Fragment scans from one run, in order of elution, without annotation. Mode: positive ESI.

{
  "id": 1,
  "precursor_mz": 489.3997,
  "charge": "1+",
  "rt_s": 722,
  "mz_array": [133.0846, 134.0908, 136.1065, 162.1113, 163.0957, 163.1174, 164.1014, 190.1063, 191.1126, 192.0965, 204.0999, 205.1060, 206.1120, 223.1389, 428.3736, 429.3795, 470.3840, 471.3931],
  "intensity_array": [3, 4, 4, 20, 5, 66, 5, 3, 8, 4, 6, 100, 96, 64, 5, 20, 3, 4]
}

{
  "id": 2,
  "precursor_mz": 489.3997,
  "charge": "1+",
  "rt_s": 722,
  "mz_array": [162.1201, 163.1251, 204.1867, 205.1274, 206.1100, 222.2357, 223.1416, 428.3590, 429.3703, 456.4123, 457.3235, 457.9673, 470.4072, 471.4044],
  "intensity_array": [1, 4, 4, 28, 20, 10, 100, 9, 23, 30, 75, 2, 14, 18]
}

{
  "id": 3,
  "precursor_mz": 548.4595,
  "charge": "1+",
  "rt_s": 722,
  "mz_array": [171.1171, 282.0507, 296.1497, 323.9604, 448.0102, 463.0412, 485.2160, 488.4705, 489.4109, 490.4037, 492.9875, 495.2757, 513.1822, 516.6592, 518.2268, 530.3272, 531.2473, 531.9053],
  "intensity_array": [7, 7, 8, 7, 9, 7, 15, 14, 24, 100, 8, 12, 16, 9, 9, 56, 54, 7]
}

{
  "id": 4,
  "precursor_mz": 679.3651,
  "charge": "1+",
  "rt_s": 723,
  "mz_array": [360.7664, 393.2038, 475.2086, 493.2547, 528.8983, 531.2941, 556.7347, 591.2419, 600.2145, 605.0356, 617.6486, 619.3595, 621.5150, 634.7286, 635.5366, 644.5475, 661.3696, 662.5330],
  "intensity_array": [8, 12, 13, 10, 7, 7, 9, 15, 11, 7, 7, 34, 8, 10, 11, 16, 58, 100]
}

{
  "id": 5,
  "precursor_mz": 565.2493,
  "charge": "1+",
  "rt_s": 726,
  "mz_array": [159.1181, 215.1975, 241.1962, 243.1411, 271.2291, 279.0744, 335.1629, 377.0406, 453.0871, 505.3402, 507.4815, 509.2007, 510.1334, 546.7124, 547.4520, 548.3922],
  "intensity_array": [2, 5, 5, 2, 11, 5, 20, 1, 7, 2, 1, 100, 2, 2, 5, 2]
}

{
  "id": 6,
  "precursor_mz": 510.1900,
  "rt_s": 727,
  "mz_array": [118.1205, 163.0613, 223.0537, 224.0560, 237.0803, 238.0808, 239.0769, 274.3422, 280.1178, 280.3386, 311.1013, 313.0967, 314.2956, 430.6746, 453.1249, 454.1262, 461.1373, 510.1898],
  "intensity_array": [1, 2, 5, 6, 100, 35, 79, 1, 1, 1, 2, 3, 1, 1, 1, 7, 4, 16]
}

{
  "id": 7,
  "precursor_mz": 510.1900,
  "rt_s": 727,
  "mz_array": [237.0449, 238.0909, 239.0749, 313.1425, 453.2870, 454.1388, 460.2799, 461.1463, 461.8120, 493.3065],
  "intensity_array": [14, 5, 12, 2, 1, 6, 4, 100, 2, 2]
}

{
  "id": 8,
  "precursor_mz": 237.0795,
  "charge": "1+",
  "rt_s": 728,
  "mz_array": [104.1134, 109.0457, 113.1215, 123.1510, 125.1009, 137.0630, 149.1928, 152.1868, 163.1711, 165.1567, 175.1795, 177.1487, 179.1289, 181.1963, 195.0589, 201.1860, 219.1424, 220.2462],
  "intensity_array": [23, 4, 3, 5, 3, 3, 9, 5, 10, 5, 2, 18, 34, 3, 5, 10, 100, 10]
}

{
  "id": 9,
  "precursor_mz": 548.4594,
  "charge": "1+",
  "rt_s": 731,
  "mz_array": [283.2785, 343.1306, 357.3240, 375.1593, 418.3876, 429.5253, 463.2560, 471.3038, 473.3280, 485.1864, 488.4839, 490.3705, 510.8401, 513.1854, 530.3515, 531.4138, 539.9221, 542.8149],
  "intensity_array": [11, 11, 15, 11, 16, 11, 23, 11, 11, 14, 30, 39, 11, 29, 47, 100, 12, 14]
}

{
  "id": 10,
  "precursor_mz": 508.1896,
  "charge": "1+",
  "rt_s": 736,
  "mz_array": [120.9730, 125.1620, 145.0960, 173.9520, 175.9486, 191.1069, 206.1972, 213.2543, 237.0801, 311.0999, 355.0675, 358.0190, 389.2466, 489.9558, 490.9480],
  "intensity_array": [1, 1, 1, 2, 4, 2, 2, 2, 100, 2, 2, 2, 1, 3, 9]
}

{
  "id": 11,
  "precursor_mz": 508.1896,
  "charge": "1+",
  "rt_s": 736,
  "mz_array": [123.1416, 237.0523, 311.2374, 363.3297, 418.2439, 423.1211, 435.9691, 445.1672, 447.7774, 448.4170, 450.2513, 459.1400, 466.4452, 472.6736, 473.4445, 476.4555, 490.2534, 491.4114],
  "intensity_array": [2, 26, 3, 2, 2, 5, 2, 3, 2, 6, 6, 100, 2, 2, 2, 2, 14, 14]
}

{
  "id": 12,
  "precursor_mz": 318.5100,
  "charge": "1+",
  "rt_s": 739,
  "mz_array": [95.1195, 110.9839, 111.1481, 188.0421, 226.0396, 284.9378],
  "intensity_array": [100, 36, 91, 41, 40, 37]
}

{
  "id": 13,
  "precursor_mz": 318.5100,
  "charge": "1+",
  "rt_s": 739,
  "mz_array": [95.1178, 96.0499, 99.0258, 109.1492, 114.9814, 135.1497, 157.1435, 159.1974, 168.9561, 189.2154, 207.2396, 259.1802, 260.0164, 263.0571, 273.1273, 282.9420, 300.2836, 301.2532],
  "intensity_array": [35, 7, 15, 10, 6, 11, 22, 9, 16, 14, 6, 21, 8, 29, 8, 7, 15, 100]
}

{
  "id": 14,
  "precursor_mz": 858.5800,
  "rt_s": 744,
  "mz_array": [503.2417, 700.3303, 709.0972, 726.5378, 742.6526, 757.2448, 764.6475, 773.3399, 774.2783, 776.3616, 798.3752, 800.3345, 802.5131, 814.4637, 822.5403, 839.5659, 840.6760, 841.6534],
  "intensity_array": [18, 21, 22, 18, 18, 25, 17, 100, 22, 17, 55, 16, 31, 39, 19, 16, 50, 22]
}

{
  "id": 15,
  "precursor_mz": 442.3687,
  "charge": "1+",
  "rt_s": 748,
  "mz_array": [219.1377, 257.1982, 311.2753, 313.1427, 357.0846, 358.0516, 360.2483, 365.4313, 368.4019, 369.1720, 382.2951, 383.1444, 384.3538, 385.2114, 407.2286, 424.1853, 425.3045, 434.0907],
  "intensity_array": [11, 7, 6, 59, 33, 14, 10, 6, 32, 100, 37, 21, 12, 10, 14, 53, 42, 10]
}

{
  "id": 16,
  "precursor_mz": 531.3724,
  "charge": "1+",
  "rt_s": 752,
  "mz_array": [254.9911, 371.1555, 377.3269, 383.3602, 389.4504, 397.2526, 401.1895, 443.3505, 457.2600, 471.2273, 473.2050, 485.4143, 487.1564, 488.5191, 499.3134, 512.4644, 513.4589, 514.4465],
  "intensity_array": [17, 32, 17, 15, 15, 15, 34, 20, 30, 98, 56, 18, 27, 23, 22, 18, 100, 16]
}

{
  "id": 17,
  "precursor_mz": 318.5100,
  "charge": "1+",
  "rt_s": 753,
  "mz_array": [95.1083, 97.1210, 99.0831, 109.0904, 111.1517, 115.0381, 143.1605, 157.1411, 169.1740, 188.1036, 191.1524, 243.0851, 257.9979, 258.9819, 260.2602, 276.0592, 283.0760, 301.1068],
  "intensity_array": [34, 15, 22, 10, 22, 10, 19, 68, 10, 10, 10, 20, 10, 15, 15, 8, 13, 100]
}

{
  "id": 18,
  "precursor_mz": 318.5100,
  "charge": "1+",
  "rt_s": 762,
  "mz_array": [95.1309, 99.0950, 111.1199, 127.1023, 141.0846, 143.1089, 155.1359, 157.1299, 191.1237, 223.2440, 233.0141, 237.0285, 241.1420, 243.0630, 255.2657, 263.1627, 283.1590, 301.2052],
  "intensity_array": [29, 23, 20, 17, 13, 12, 9, 61, 17, 16, 8, 10, 8, 20, 11, 21, 23, 100]
}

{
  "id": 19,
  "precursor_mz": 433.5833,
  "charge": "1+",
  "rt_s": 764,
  "mz_array": [127.1676, 133.1284, 134.0549, 141.1505, 275.2885, 289.2464, 359.3793, 361.3032, 372.7688, 374.9718, 377.2109, 397.2434, 402.1736, 416.2758],
  "intensity_array": [1, 100, 2, 1, 2, 2, 4, 1, 11, 1, 3, 1, 13, 3]
}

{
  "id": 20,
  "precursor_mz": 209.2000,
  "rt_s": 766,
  "mz_array": [83.0961, 109.1234, 111.1098, 113.0648, 123.1568, 124.1420, 137.0995, 149.0657, 151.0776, 153.1328, 165.1355, 167.1715, 173.2110, 177.2199, 182.2172, 191.0862, 192.2074],
  "intensity_array": [2, 3, 2, 4, 2, 10, 2, 46, 9, 8, 4, 35, 2, 1, 35, 100, 14]
}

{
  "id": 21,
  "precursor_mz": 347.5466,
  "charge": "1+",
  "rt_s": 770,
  "mz_array": [235.0875, 291.0894, 329.2962],
  "intensity_array": [4, 100, 4]
}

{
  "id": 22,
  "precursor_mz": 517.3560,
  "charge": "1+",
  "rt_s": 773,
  "mz_array": [311.1552, 329.2401, 385.3400, 387.3012, 419.3374, 429.2673, 432.0009, 457.2258, 459.2614, 461.3272, 471.5352, 473.0464, 475.3928, 481.2913, 482.1613, 485.5071, 499.2802, 500.2483],
  "intensity_array": [15, 22, 15, 16, 37, 21, 23, 60, 52, 96, 15, 23, 90, 17, 19, 32, 100, 53]
}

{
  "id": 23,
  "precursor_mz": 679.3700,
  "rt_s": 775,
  "mz_array": [177.1495, 488.0376, 509.2420, 549.2371, 591.2955, 594.2169, 595.0416, 597.1340, 603.1870, 616.4780, 618.8854, 619.7858, 621.2931, 623.3298, 635.1522, 643.2267, 661.3359, 662.4255],
  "intensity_array": [5, 5, 5, 5, 10, 10, 11, 5, 8, 7, 18, 10, 16, 6, 12, 8, 50, 100]
}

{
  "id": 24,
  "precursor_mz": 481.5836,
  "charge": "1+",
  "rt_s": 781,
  "mz_array": [120.1149, 121.0769, 163.0305, 181.1056, 182.0807, 422.1813, 449.5424, 450.2002, 463.5599],
  "intensity_array": [5, 25, 1, 100, 3, 1, 96, 2, 3]
}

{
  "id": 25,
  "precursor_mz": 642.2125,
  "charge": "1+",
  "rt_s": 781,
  "mz_array": [128.9294, 176.9188, 204.9659, 223.0638, 237.0802, 251.8391, 266.9994, 272.3131, 281.0526, 285.0110, 295.7884, 299.0592, 318.9598, 341.0206, 355.0714, 359.0279, 363.7270, 604.4856],
  "intensity_array": [8, 7, 9, 13, 49, 7, 10, 7, 29, 11, 8, 10, 7, 22, 100, 14, 7, 8]
}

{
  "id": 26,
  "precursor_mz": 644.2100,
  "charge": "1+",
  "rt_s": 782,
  "mz_array": [223.0533, 225.0007, 355.0166, 356.1185, 357.1082, 371.0174, 371.9943, 373.0414, 446.1425, 447.1703, 459.2232, 559.1308, 579.1397, 593.4335, 595.0518, 609.1289, 626.2265, 627.4253],
  "intensity_array": [7, 5, 6, 6, 9, 13, 10, 23, 6, 18, 5, 6, 4, 5, 100, 16, 6, 21]
}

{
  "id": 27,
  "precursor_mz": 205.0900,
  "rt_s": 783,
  "mz_array": [116.0862, 125.8426, 135.1175, 159.0806, 159.1177, 163.1133, 164.9227, 177.0910, 177.1286, 178.9614, 181.7978, 186.0654, 187.1140, 205.0870],
  "intensity_array": [6, 7, 10, 6, 21, 20, 9, 11, 15, 7, 6, 5, 15, 100]
}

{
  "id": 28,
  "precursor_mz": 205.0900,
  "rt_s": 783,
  "mz_array": [119.1396, 127.1098, 133.1209, 134.0414, 145.0556, 147.0836, 149.0391, 151.0640, 161.0163, 163.2040, 164.0597, 165.1871, 178.0336, 187.2427, 188.0870],
  "intensity_array": [6, 4, 4, 2, 11, 12, 100, 2, 4, 8, 7, 2, 1, 27, 6]
}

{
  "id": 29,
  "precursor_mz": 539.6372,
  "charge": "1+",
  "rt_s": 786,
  "mz_array": [295.1882, 351.3043, 353.0738, 365.1524, 389.1852, 409.2300, 439.3089, 451.2299, 455.1344, 465.2507, 479.1933, 480.4038, 481.2490, 482.1786, 497.2889, 521.2708, 522.2856, 523.2731],
  "intensity_array": [16, 17, 28, 16, 15, 27, 19, 21, 18, 34, 95, 58, 96, 19, 18, 100, 57, 38]
}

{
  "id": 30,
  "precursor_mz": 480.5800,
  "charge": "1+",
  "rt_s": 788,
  "mz_array": [120.0812, 121.0631, 121.0874, 131.0495, 163.0760, 167.9942, 180.1027, 181.1088, 182.1126],
  "intensity_array": [13, 1, 80, 1, 3, 2, 4, 100, 2]
}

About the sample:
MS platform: LTQ Velos ETD
Run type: pooled QC
Method: lipidomics LC-MS/MS positive mode
Project: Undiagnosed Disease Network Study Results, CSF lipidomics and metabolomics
